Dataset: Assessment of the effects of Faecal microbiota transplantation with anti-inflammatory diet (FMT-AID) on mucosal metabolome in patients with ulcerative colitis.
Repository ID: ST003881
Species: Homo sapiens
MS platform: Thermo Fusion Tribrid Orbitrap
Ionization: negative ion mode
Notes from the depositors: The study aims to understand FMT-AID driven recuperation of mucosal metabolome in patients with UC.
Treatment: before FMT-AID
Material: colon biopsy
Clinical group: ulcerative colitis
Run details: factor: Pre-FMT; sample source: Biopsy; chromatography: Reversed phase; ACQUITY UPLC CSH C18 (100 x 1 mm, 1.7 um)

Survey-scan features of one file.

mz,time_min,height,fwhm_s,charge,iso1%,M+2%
290.0107,0.91,1.1e5,9,-,-,-
162.9566,0.91,8.9e4,11,-,-,-
294.9278,0.91,8.7e4,11,-,-,-
132.9002,0.91,7.6e4,14,-,-,-
602.0301,0.91,7.0e4,9,-,-,-
198.9179,0.91,6.1e4,14,-,-,-
386.9738,0.91,6.1e4,11,-,-,-
266.9679,0.91,5.6e4,12,-,-,-
168.9907,0.91,5.4e4,32,-,-,-
252.9054,0.91,5.4e4,11,-,-,-
314.9933,0.91,5.2e4,14,-,-,-
178.9402,0.91,4.8e4,16,-,-,-
317.0550,0.91,4.3e4,23,-,-,-
158.9253,0.91,4.2e4,16,-,-,-
518.1368,0.91,4.1e4,9,-,-,-
245.0070,0.91,3.9e4,11,-,-,-
132.9234,0.91,3.8e4,9,-,-,-
169.8335,0.91,3.7e4,12,-,-,-
443.8121,0.91,3.6e4,14,-,-,-
330.8705,0.91,3.4e4,9,-,-,-
568.1293,0.91,3.2e4,11,-,-,-
469.0602,0.91,2.8e4,9,-,-,-
124.9913,0.91,2.5e4,21,-,-,-
80.9666,0.91,2.5e4,28,-,-,-
421.0661,0.91,2.2e4,25,-,-,-
364.9448,0.91,2.1e4,7,-,-,-
116.9208,0.91,1.5e4,9,-,-,-
288.9876,0.93,1.1e5,9,-,-,-
388.0654,0.93,1.1e5,14,-,-,-
381.8118,0.93,1.0e5,14,-,-,-
398.0261,0.93,1.0e5,14,-,-,-
294.9991,0.93,9.6e4,33,-,-,-
398.8863,0.93,8.8e4,12,-,-,-
319.8115,0.93,8.2e4,12,-,-,-
96.9713,0.93,8.0e4,11,-,-,-
510.8595,0.93,8.0e4,9,-,-,-
396.8876,0.93,7.4e4,11,-,-,-
197.8950,0.93,7.3e4,12,-,-,-
290.0884,0.93,6.2e4,14,-,-,-
326.0650,0.93,5.9e4,14,-,-,-
208.9623,0.93,5.8e4,26,-,-,-
387.0102,0.93,5.7e4,12,-,-,-
194.9279,0.93,5.6e4,7,-,-,-
261.8054,0.93,5.5e4,14,-,-,-
194.9759,0.93,5.3e4,14,-,-,-
321.8086,0.93,5.1e4,26,-,-,-
496.8635,0.93,4.8e4,9,-,-,-
343.0203,0.93,4.8e4,14,-,-,-
172.8425,0.93,4.7e4,11,-,-,-
236.0235,0.93,4.4e4,12,-,-,-
260.9338,0.93,4.4e4,12,-,-,-
428.8475,0.93,4.3e4,9,-,-,-
488.8777,0.93,4.3e4,7,-,-,-
159.9652,0.93,3.9e4,12,-,-,-
174.8396,0.93,3.9e4,21,-,-,-
541.7895,0.93,3.7e4,9,-,-,-
167.8367,0.93,3.6e4,12,-,-,-
250.9729,0.93,3.5e4,26,-,-,-
110.9756,0.93,3.5e4,14,-,-,-
303.8167,0.93,3.4e4,7,-,-,-
383.8088,0.93,3.4e4,9,-,-,-
268.8704,0.93,3.4e4,39,-,-,-
365.8169,0.93,3.4e4,7,-,-,-
639.7664,0.93,3.2e4,7,-,-,-
371.0152,0.93,3.1e4,16,-,-,-
526.8246,0.93,3.1e4,7,-,-,-
374.9056,0.93,3.1e4,11,-,-,-
154.9751,0.93,3.0e4,168,-,-,-
436.9660,0.93,2.8e4,9,-,-,-
268.9835,0.93,2.6e4,7,-,-,-
292.9140,0.93,2.5e4,11,-,-,-
231.8633,0.93,2.5e4,7,-,-,-
328.0622,0.93,2.4e4,11,-,-,-
134.9504,0.93,2.2e4,9,-,-,-
313.0098,0.93,2.1e4,19,-,-,-
284.8427,0.93,2.0e4,7,-,-,-
494.8643,0.93,1.9e4,7,-,-,-
424.9662,0.93,1.9e4,7,-,-,-
446.8201,0.93,1.9e4,7,-,-,-
243.0183,0.93,1.7e4,9,-,-,-
231.0278,0.93,1.7e4,11,-,-,-
118.9483,0.96,5.1e4,25,-,-,-
476.9583,0.96,2.7e4,18,-,-,-
519.0526,0.96,2.6e4,14,-,-,-
431.0363,0.96,1.6e4,9,-,-,-
159.0106,0.99,1.3e5,7,-,-,-
126.9801,0.99,1.0e5,31,-,-,-
214.9963,0.99,9.3e4,7,-,-,-
221.9025,0.99,8.9e4,26,-,-,-
861.1699,0.99,7.8e4,7,-,-,-
232.9396,0.99,7.7e4,7,-,-,-
132.9959,0.99,5.3e4,10,-,-,-
175.0361,0.99,5.2e4,9,-,-,-
223.8995,0.99,4.1e4,10,-,-,-
133.0186,0.99,4.0e4,12,-,-,-
80.9760,0.99,3.0e4,19,-,-,-
366.9153,0.99,2.9e4,12,-,-,-
363.0336,0.99,2.4e4,9,-,-,-
303.0126,0.99,1.9e4,7,-,-,-
301.0525,0.99,1.7e4,26,-,-,-
306.9392,0.99,1.4e4,12,-,-,-
257.8792,1.02,1.2e5,26,-,-,-
274.1047,1.02,1.0e5,7,-,-,-
259.8763,1.02,7.9e4,26,-,-,-
373.0655,1.02,7.7e4,9,-,-,-
304.1152,1.02,7.1e4,9,-,-,-
173.5390,1.02,6.9e4,21,-,-,-
421.0756,1.02,5.4e4,10,-,-,-
341.0047,1.02,4.2e4,25,-,-,-
74.0246,1.02,4.2e4,9,-,-,-
173.0568,1.02,4.1e4,7,-,-,-
293.8560,1.02,4.1e4,25,-,-,-
331.1261,1.02,3.0e4,12,-,-,-
331.9479,1.02,2.9e4,9,-,-,-
177.0405,1.02,2.9e4,19,-,-,-
517.9989,1.02,2.6e4,10,-,-,-
211.0014,1.02,2.2e4,18,-,-,-
280.9930,1.02,2.1e4,14,-,-,-
303.1312,1.02,2.0e4,11,-,-,-
82.9788,1.02,1.8e4,25,-,-,-
125.0010,1.05,1.3e5,18,-,-,-
359.0484,1.05,1.2e5,9,-,-,-
359.0753,1.05,1.1e5,9,-,-,-
225.0628,1.05,8.3e4,7,-,-,-
123.0087,1.05,6.9e4,30,-,-,-
126.9981,1.05,4.9e4,14,-,-,-
286.9801,1.05,4.2e4,10,-,-,-
299.0312,1.05,4.0e4,5,-,-,-
287.9581,1.05,4.0e4,12,-,-,-
295.8530,1.05,3.8e4,25,-,-,-
146.9966,1.05,3.6e4,9,-,-,-
89.0287,1.05,3.5e4,12,-,-,-
89.0315,1.05,3.3e4,7,-,-,-
89.0165,1.05,3.2e4,5,-,-,-
289.0376,1.05,3.1e4,10,-,-,-
448.0865,1.05,2.9e4,10,-,-,-
114.0243,1.08,7.2e4,23,-,-,-
439.0163,1.08,6.6e4,9,-,-,-
152.0232,1.08,5.1e4,9,-,-,-
132.9984,1.08,4.2e4,12,-,-,-
307.0481,1.08,3.4e4,16,-,-,-
384.0736,1.08,3.3e4,7,-,-,-
192.9700,1.08,3.1e4,26,-,-,-
80.9825,1.08,2.8e4,25,-,-,-
443.1076,1.08,2.5e4,11,-,-,-
190.9729,1.11,8.3e4,28,-,-,-
298.9106,1.11,7.1e4,33,-,-,-
245.8105,1.11,6.3e4,21,-,-,-
236.9784,1.11,2.7e4,23,-,-,-
378.9816,1.11,2.3e4,39,-,-,-
81.9781,1.11,1.6e4,28,-,-,-
398.9981,1.11,1.5e4,7,-,-,-
279.0044,1.11,1.5e4,9,-,-,-
243.0277,1.11,1.2e4,11,-,-,-
160.0299,1.14,3.8e4,23,-,-,-
80.9167,1.14,3.4e4,42,-,-,-
208.8670,1.14,1.8e4,25,-,-,-
365.8168,1.14,1.4e4,18,-,-,-
334.9554,1.14,1.2e4,14,-,-,-
268.9384,1.14,1.2e4,18,-,-,-
182.9230,1.14,1.2e4,21,-,-,-
152.0022,1.14,9.9e3,16,-,-,-
436.9659,1.14,9.8e3,19,-,-,-
89.0335,1.17,8.7e4,12,-,-,-
223.8316,1.17,5.5e4,30,-,-,-
89.0143,1.17,3.5e4,16,-,-,-
197.8130,1.17,3.0e4,44,-,-,-
199.8102,1.17,1.7e4,14,-,-,-
310.9789,1.17,1.6e4,19,-,-,-
206.9379,1.17,1.5e4,16,-,-,-
305.8136,1.17,1.2e4,9,-,-,-
200.9335,1.20,6.3e4,28,-,-,-
78.9187,1.20,3.9e4,37,-,-,-
206.8700,1.20,2.7e4,37,-,-,-
316.9812,1.20,2.3e4,35,-,-,-
406.0668,1.20,1.8e4,12,-,-,-
294.0292,1.20,1.1e4,39,-,-,-
221.8345,1.23,8.6e4,28,-,-,-
241.7580,1.23,3.5e4,18,-,-,-
300.0397,1.23,3.3e4,44,-,-,-
197.8025,1.23,2.9e4,23,-,-,-
462.0928,1.23,2.9e4,39,-,-,-
195.8058,1.23,2.4e4,26,-,-,-
266.9890,1.23,1.5e4,27,-,-,-
170.9969,1.23,1.3e4,12,-,-,-
155.8656,1.26,1.2e5,30,-,-,-
157.8628,1.26,4.5e4,46,-,-,-
103.0035,1.26,3.5e4,44,-,-,-
243.7555,1.26,2.2e4,27,-,-,-
239.7605,1.26,2.1e4,28,-,-,-
197.0399,1.26,2.1e4,27,-,-,-
428.0581,1.26,2.0e4,14,-,-,-
366.0577,1.26,2.0e4,12,-,-,-
297.9186,1.26,1.7e4,27,-,-,-
320.8927,1.26,1.4e4,23,-,-,-
333.8954,1.26,1.2e4,14,-,-,-
176.8366,1.26,1.1e4,7,-,-,-
236.0236,1.26,1.1e4,7,-,-,-
161.9136,1.26,1.1e4,16,-,-,-
88.0039,1.26,1.1e4,41,-,-,-
